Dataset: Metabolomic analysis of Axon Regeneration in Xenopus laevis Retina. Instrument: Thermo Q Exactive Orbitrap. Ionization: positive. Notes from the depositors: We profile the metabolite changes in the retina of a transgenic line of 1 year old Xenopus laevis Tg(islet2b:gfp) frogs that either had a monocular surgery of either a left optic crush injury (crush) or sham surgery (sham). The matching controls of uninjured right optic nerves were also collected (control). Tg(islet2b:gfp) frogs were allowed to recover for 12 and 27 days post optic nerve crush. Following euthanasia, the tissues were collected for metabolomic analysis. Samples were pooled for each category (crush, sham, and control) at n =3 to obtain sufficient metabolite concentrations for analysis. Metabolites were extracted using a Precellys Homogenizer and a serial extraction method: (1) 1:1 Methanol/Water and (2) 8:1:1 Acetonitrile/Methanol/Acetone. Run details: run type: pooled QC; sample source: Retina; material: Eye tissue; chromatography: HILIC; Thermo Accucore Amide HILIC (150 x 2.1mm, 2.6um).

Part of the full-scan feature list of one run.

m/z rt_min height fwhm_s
104.1073 4.90 3.1e8 4
74.0970 4.90 4.2e7 8
138.1219 4.90 6.3e6 3
210.1334 4.90 5.5e6 5
284.3308 4.90 4.1e6 4
132.1019 4.90 3.9e6 7
105.0426 4.90 2.2e6 38
106.0865 4.90 1.8e6 20
75.1004 4.90 1.8e6 39
144.9820 4.90 1.8e6 18
83.0609 4.91 3.8e7 5
104.1074 4.93 8.4e7 4
138.1219 4.93 6.0e6 3
104.1073 4.95 6.9e7 5
83.0609 4.95 3.0e7 3
74.0971 4.95 1.9e7 7
83.0609 4.97 2.4e7 3
104.1073 5.07 2.5e7 7
74.0971 5.07 8.6e6 7
105.0426 5.09 2.3e6 4
138.1219 5.11 3.4e6 10
104.1073 5.18 3.2e7 6
74.0970 5.18 8.9e6 4
105.0425 5.18 2.4e6 4
83.0609 5.19 4.2e6 4
104.1073 5.21 4.8e7 5
74.0971 5.21 1.6e7 6
105.0426 5.21 7.4e6 7
105.1106 5.21 2.5e6 4
74.0971 5.23 1.6e7 7
105.0426 5.23 1.1e7 10
83.0609 5.23 5.6e6 3
203.2229 5.23 2.7e6 14
79.9903 5.23 2.5e6 8
104.1073 5.30 1.5e7 7
105.0426 5.32 7.8e6 6
104.1073 5.35 4.1e7 4
74.0971 5.35 1.3e7 5
104.1073 5.37 2.8e7 4
104.1073 5.44 6.7e6 4
105.0426 5.44 4.7e6 8
104.1072 5.46 1.2e7 5
105.0426 5.63 2.5e6 6
74.0970 5.63 2.1e6 8
104.1072 5.68 2.8e6 7
105.0425 5.68 1.6e6 6
104.1073 6.07 1.7e6 7
284.3308 12.24 1.7e6 4
104.1073 12.31 2.0e6 4
284.3308 12.35 2.3e6 5
104.1074 12.59 9.2e6 4
284.3309 12.59 3.6e6 4
105.0427 12.59 2.3e6 4
273.1670 12.59 1.5e6 4
104.1074 12.77 2.6e7 4
284.3309 12.77 6.7e6 4
102.0918 12.77 4.2e6 4
273.1669 12.77 2.3e6 5
104.1073 12.80 1.4e7 7
104.1074 13.10 6.6e6 5
284.3310 13.10 3.1e6 3
74.0971 13.10 2.7e6 7
104.1074 13.34 1.6e7 4
86.0970 13.34 2.9e6 5
104.1073 13.38 1.3e7 4
284.3308 13.38 5.4e6 5
273.1669 13.38 2.8e6 4
105.0426 13.38 2.6e6 5
352.1820 13.38 2.4e6 4
279.0930 13.38 1.8e6 5
263.0886 13.38 1.6e6 5
104.1073 13.53 8.5e6 6
74.0971 13.53 4.0e6 7
284.3309 13.59 8.6e6 4
273.1670 13.59 3.9e6 4
352.1822 13.59 3.0e6 4
279.0931 13.59 2.9e6 4
263.0887 13.59 2.7e6 4
74.0971 13.59 2.5e6 4
332.3309 13.59 1.8e6 4
298.3102 13.59 1.6e6 4
277.1139 13.59 1.5e6 4
104.1074 13.66 4.8e7 4
74.0971 13.66 1.9e7 4
284.3309 13.66 1.6e7 4
352.1822 13.66 7.8e6 3
273.1670 13.66 7.2e6 4
279.0931 13.66 6.4e6 3
105.0427 13.66 5.6e6 3
263.0887 13.66 5.1e6 4
332.3309 13.66 3.2e6 4
324.1509 13.66 3.1e6 3
298.3102 13.66 2.9e6 4
105.1107 13.66 2.6e6 4
113.1076 13.66 2.6e6 4
277.1139 13.66 2.6e6 4
353.1451 13.66 2.5e6 4
304.2996 13.66 2.1e6 4
282.3153 13.66 2.1e6 4
144.9821 13.66 2.0e6 4
102.1282 13.66 1.9e6 3
331.2088 13.66 1.8e6 4
256.2997 13.66 1.8e6 4
313.1982 13.66 1.6e6 4
300.3259 13.66 1.6e6 4
279.0838 13.66 1.5e6 4
88.1127 13.66 1.5e6 4
74.0971 13.71 7.7e6 5
102.0917 13.71 2.2e6 3
104.1074 13.73 4.1e7 7
74.0971 13.73 1.6e7 3
86.0970 13.73 7.5e6 3
273.1670 13.73 3.5e6 3
352.1822 13.73 3.5e6 4
263.0887 13.73 2.5e6 4
105.1107 13.73 2.2e6 3
113.1076 13.73 1.5e6 4
74.0971 13.81 3.0e6 6
104.1073 13.83 4.6e6 9
273.1669 13.85 2.2e6 5
104.1074 13.92 1.4e7 5
74.0971 13.92 4.6e6 3
102.0918 13.92 1.6e6 4
104.1073 13.99 4.6e6 10
284.3309 13.99 3.3e6 7
352.1822 13.99 2.4e6 7
279.0931 13.99 2.3e6 7
273.1670 13.99 1.9e6 6
273.1670 14.06 1.6e6 5
104.1073 14.14 2.0e6 4
104.1073 14.18 1.8e6 5
74.0970 14.23 1.6e6 4
104.1073 14.28 4.4e6 3
74.0970 14.28 2.0e6 3
104.1073 14.30 6.3e6 6
74.0971 14.35 3.3e6 10
284.3309 14.37 1.7e6 4
104.1073 14.48 9.6e6 6
86.0970 14.48 1.9e6 4
104.1072 14.49 3.2e6 4
104.1074 14.53 1.8e7 5
74.0971 14.53 6.0e6 4
284.3310 14.53 4.1e6 6
352.1821 14.53 3.4e6 14
279.0930 14.53 3.0e6 13
273.1670 14.53 2.7e6 10
263.0887 14.53 2.1e6 10
102.0918 14.53 1.9e6 4
74.0971 14.56 8.3e6 9
105.0427 14.56 2.7e6 5
104.1075 14.60 1.2e7 4
74.0971 14.62 3.7e6 7
104.1073 14.67 4.1e6 6
74.0970 14.70 2.6e6 6
104.1073 14.86 3.7e6 4
74.0971 14.86 2.2e6 7
74.0972 14.91 1.8e7 3
324.1512 14.91 1.7e6 5
105.0428 14.91 1.5e6 3
74.0972 14.93 1.5e7 5
113.1078 14.93 7.6e6 3
284.3314 14.93 6.0e6 3
279.0935 14.93 5.9e6 3
352.1826 14.93 5.3e6 4
273.1674 14.93 4.3e6 3
263.0891 14.93 3.2e6 3
105.1108 14.93 2.9e6 4
111.0922 14.93 2.3e6 3
102.1283 14.93 1.9e6 3
353.1455 14.93 1.6e6 4
